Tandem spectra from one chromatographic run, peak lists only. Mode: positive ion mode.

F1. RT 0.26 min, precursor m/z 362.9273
347.093 / 4, 305.086 / 3, 204.057 / 9, 203.052 / 100, 186.045 / 3, 185.043 / 22, 180.900 / 3, 164.929 / 3, 127.090 / 4, 127.036 / 5, 115.039 / 3, 112.924 / 4, 112.893 / 4, 85.025 / 3

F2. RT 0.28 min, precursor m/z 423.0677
366.115 / 17, 365.108 / 100, 293.149 / 5, 267.049 / 5, 244.080 / 4, 204.054 / 5, 203.054 / 59, 196.878 / 6, 185.042 / 17, 181.004 / 4, 180.898 / 6, 134.025 / 4, 114.893 / 8, 112.894 / 8

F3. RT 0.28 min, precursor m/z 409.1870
409.187 / 100, 369.378 / 3, 245.055 / 3, 244.083 / 3, 227.040 / 3, 193.040 / 3, 180.904 / 6, 170.021 / 3, 165.011 / 3, 164.935 / 3, 114.892 / 5, 112.895 / 9, 104.988 / 3, 55.896 / 3

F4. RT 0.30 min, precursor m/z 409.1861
409.184 / 100, 344.384 / 4, 227.055 / 3, 196.876 / 4, 185.030 / 4, 180.904 / 11, 174.957 / 5, 169.990 / 5, 162.047 / 4, 155.083 / 5, 135.002 / 4, 129.007 / 5, 112.894 / 6, 104.102 / 4

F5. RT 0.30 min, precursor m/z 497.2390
497.238 / 100, 382.079 / 3, 381.079 / 3, 366.112 / 3, 365.104 / 19, 270.873 / 2, 244.870 / 2, 232.902 / 2, 220.901 / 2, 203.053 / 15, 196.873 / 4, 185.044 / 5, 158.921 / 2, 112.893 / 2

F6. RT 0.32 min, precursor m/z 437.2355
437.236 / 100, 381.080 / 3, 365.105 / 21, 246.905 / 2, 222.884 / 4, 203.050 / 6, 196.878 / 3, 191.803 / 2, 185.041 / 4, 164.927 / 10, 144.981 / 2, 127.084 / 2, 120.933 / 2, 96.919 / 15

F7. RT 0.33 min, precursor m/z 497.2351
497.236 / 100, 381.082 / 17, 366.109 / 14, 365.104 / 99, 244.123 / 14, 204.054 / 15, 203.051 / 74, 185.041 / 18, 164.927 / 24, 158.920 / 14, 138.903 / 12, 136.049 / 11, 135.004 / 15, 126.050 / 10

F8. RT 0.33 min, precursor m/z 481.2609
481.261 / 99, 366.106 / 9, 365.104 / 100, 323.326 / 4, 309.046 / 4, 303.027 / 4, 203.052 / 22, 196.866 / 6, 192.045 / 4, 185.040 / 14, 148.960 / 5, 142.946 / 17, 140.069 / 4, 134.998 / 5

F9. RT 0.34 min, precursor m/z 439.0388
437.236 / 100, 381.075 / 11, 365.103 / 43, 261.059 / 12, 261.013 / 11, 203.051 / 27, 187.100 / 7, 185.040 / 23, 164.927 / 26, 158.921 / 11, 145.049 / 12, 98.916 / 14, 98.877 / 8, 96.919 / 26

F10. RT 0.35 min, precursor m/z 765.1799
689.206 / 3, 527.155 / 3, 485.065 / 3, 425.062 / 7, 423.066 / 19, 381.080 / 5, 367.110 / 5, 366.109 / 13, 365.106 / 100, 280.848 / 2, 240.853 / 2, 203.052 / 5

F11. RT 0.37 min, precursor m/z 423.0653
366.114 / 16, 365.104 / 100, 305.091 / 6, 244.074 / 8, 214.114 / 6, 203.053 / 59, 185.088 / 5, 185.041 / 11, 180.906 / 13, 150.059 / 6, 142.946 / 10, 136.077 / 7, 116.897 / 5, 98.986 / 6

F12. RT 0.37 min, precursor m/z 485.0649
367.110 / 6, 366.105 / 13, 365.104 / 100, 324.047 / 6, 277.054 / 7, 262.993 / 6, 203.051 / 30, 190.043 / 6, 189.011 / 6, 185.042 / 11, 166.951 / 6, 142.946 / 37, 134.902 / 6, 126.020 / 7

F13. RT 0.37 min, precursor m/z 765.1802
689.280 / 3, 485.062 / 3, 428.023 / 3, 425.062 / 11, 424.070 / 4, 423.065 / 31, 381.080 / 6, 367.110 / 4, 366.109 / 15, 365.106 / 100, 305.915 / 2, 207.023 / 2, 203.049 / 3, 185.040 / 3

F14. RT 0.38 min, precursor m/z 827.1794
565.013 / 5, 527.156 / 4, 487.062 / 4, 486.070 / 7, 485.064 / 28, 382.085 / 3, 381.076 / 4, 367.111 / 4, 366.109 / 23, 365.106 / 100, 325.109 / 3, 163.057 / 3, 145.047 / 4, 142.948 / 8

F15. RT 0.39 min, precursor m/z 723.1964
440.935 / 2, 424.961 / 3, 383.077 / 10, 382.085 / 15, 381.079 / 100, 367.097 / 3, 366.108 / 7, 365.104 / 15, 317.087 / 2, 266.055 / 2, 251.181 / 2, 196.872 / 3, 168.063 / 2, 101.051 / 2

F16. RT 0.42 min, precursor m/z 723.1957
529.174 / 5, 527.148 / 5, 384.075 / 5, 383.077 / 19, 382.083 / 18, 381.078 / 100, 366.114 / 6, 365.103 / 28, 360.704 / 7, 302.852 / 5, 219.031 / 7, 203.056 / 11, 152.973 / 9, 127.015 / 7

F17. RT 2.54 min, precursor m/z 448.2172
331.163 / 20, 314.135 / 16, 283.137 / 18, 245.128 / 17, 244.132 / 100, 227.097 / 12, 168.073 / 12, 157.101 / 18, 155.082 / 24, 147.075 / 20, 127.084 / 26, 116.068 / 12, 115.086 / 18, 93.985 / 13

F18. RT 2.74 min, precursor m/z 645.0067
623.339 / 19, 549.807 / 15, 477.248 / 15, 459.262 / 14, 397.219 / 17, 334.796 / 13, 252.134 / 15, 244.128 / 73, 229.061 / 13, 224.141 / 15, 156.092 / 16, 155.081 / 100, 127.084 / 46, 78.968 / 13

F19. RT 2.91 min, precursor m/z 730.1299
614.597 / 9, 614.282 / 8, 590.605 / 9, 539.273 / 9, 415.042 / 10, 349.183 / 13, 331.158 / 17, 324.049 / 8, 252.133 / 9, 245.128 / 14, 244.129 / 100, 156.078 / 8, 155.083 / 21, 127.087 / 15

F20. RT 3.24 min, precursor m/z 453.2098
453.209 / 100, 356.199 / 13, 319.890 / 14, 295.015 / 13, 288.064 / 14, 286.130 / 17, 269.992 / 17, 252.108 / 16, 227.118 / 20, 222.131 / 13, 172.102 / 14, 139.085 / 13, 135.991 / 13, 102.053 / 15

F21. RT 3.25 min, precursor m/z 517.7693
504.311 / 20, 503.309 / 69, 459.274 / 30, 309.193 / 29, 223.113 / 17, 221.137 / 21, 201.087 / 18, 177.110 / 76, 175.098 / 18, 173.090 / 42, 133.084 / 100, 131.064 / 20, 129.097 / 26, 89.059 / 44

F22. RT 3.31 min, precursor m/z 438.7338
343.191 / 80, 333.086 / 92, 327.159 / 76, 325.683 / 89, 236.087 / 79, 225.784 / 80, 221.125 / 81, 219.982 / 94, 216.137 / 82, 211.142 / 99, 206.119 / 89, 195.110 / 75, 141.139 / 82, 129.102 / 100

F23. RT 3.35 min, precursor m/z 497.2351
497.234 / 100, 461.356 / 14, 354.172 / 19, 326.154 / 14, 322.708 / 14, 321.189 / 17, 314.001 / 16, 279.109 / 21, 247.227 / 14, 235.938 / 15, 234.018 / 14, 189.134 / 17, 127.080 / 16, 120.087 / 17

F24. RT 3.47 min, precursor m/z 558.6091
522.223 / 21, 415.237 / 25, 376.170 / 24, 376.146 / 26, 298.673 / 21, 274.117 / 27, 267.137 / 20, 255.109 / 20, 205.096 / 53, 189.073 / 50, 188.070 / 100, 183.147 / 23, 159.090 / 23, 84.041 / 28

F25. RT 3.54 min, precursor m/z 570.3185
570.319 / 100, 499.296 / 16, 485.301 / 18, 442.498 / 21, 342.093 / 16, 271.101 / 16, 227.065 / 16, 213.103 / 15, 155.078 / 16, 131.085 / 18, 129.099 / 16, 127.090 / 17, 121.093 / 15, 70.051 / 17

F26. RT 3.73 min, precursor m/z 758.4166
651.875 / 15, 620.258 / 12, 580.939 / 13, 565.330 / 13, 424.208 / 13, 401.236 / 12, 357.155 / 14, 288.153 / 27, 279.128 / 14, 217.123 / 15, 188.109 / 23, 187.107 / 100, 151.086 / 15, 86.097 / 20

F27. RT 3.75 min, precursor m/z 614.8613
537.267 / 16, 504.216 / 15, 499.571 / 16, 468.239 / 18, 441.716 / 14, 351.704 / 15, 297.215 / 14, 288.150 / 21, 199.177 / 14, 189.120 / 23, 188.109 / 29, 187.107 / 100, 141.104 / 24, 86.095 / 20

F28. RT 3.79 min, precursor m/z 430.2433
313.128 / 13, 271.062 / 100, 228.054 / 10, 217.123 / 10, 216.126 / 17, 208.152 / 9, 178.099 / 10, 167.085 / 9, 163.144 / 10, 159.066 / 14, 151.000 / 9, 129.153 / 10, 123.114 / 10, 110.071 / 9

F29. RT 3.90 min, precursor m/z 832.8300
816.391 / 12, 745.281 / 12, 718.314 / 12, 584.341 / 12, 571.268 / 12, 525.764 / 12, 413.258 / 12, 365.107 / 22, 311.142 / 12, 261.120 / 11, 230.155 / 26, 229.155 / 100, 217.962 / 12, 187.108 / 14

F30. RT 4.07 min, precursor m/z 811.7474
810.063 / 10, 735.977 / 10, 567.317 / 11, 460.213 / 9, 327.239 / 13, 287.178 / 10, 286.175 / 25, 229.176 / 24, 229.159 / 25, 228.171 / 100, 211.145 / 16, 186.084 / 10, 184.145 / 9, 131.114 / 16

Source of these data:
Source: Homo sapiens
Mass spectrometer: maXis
Sample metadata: method: maXis; material: sputum; clinical group: non-cystic fibrosis; time: day -80
Dataset: Rapid Response non-CF1
Tags: sputum
Accession: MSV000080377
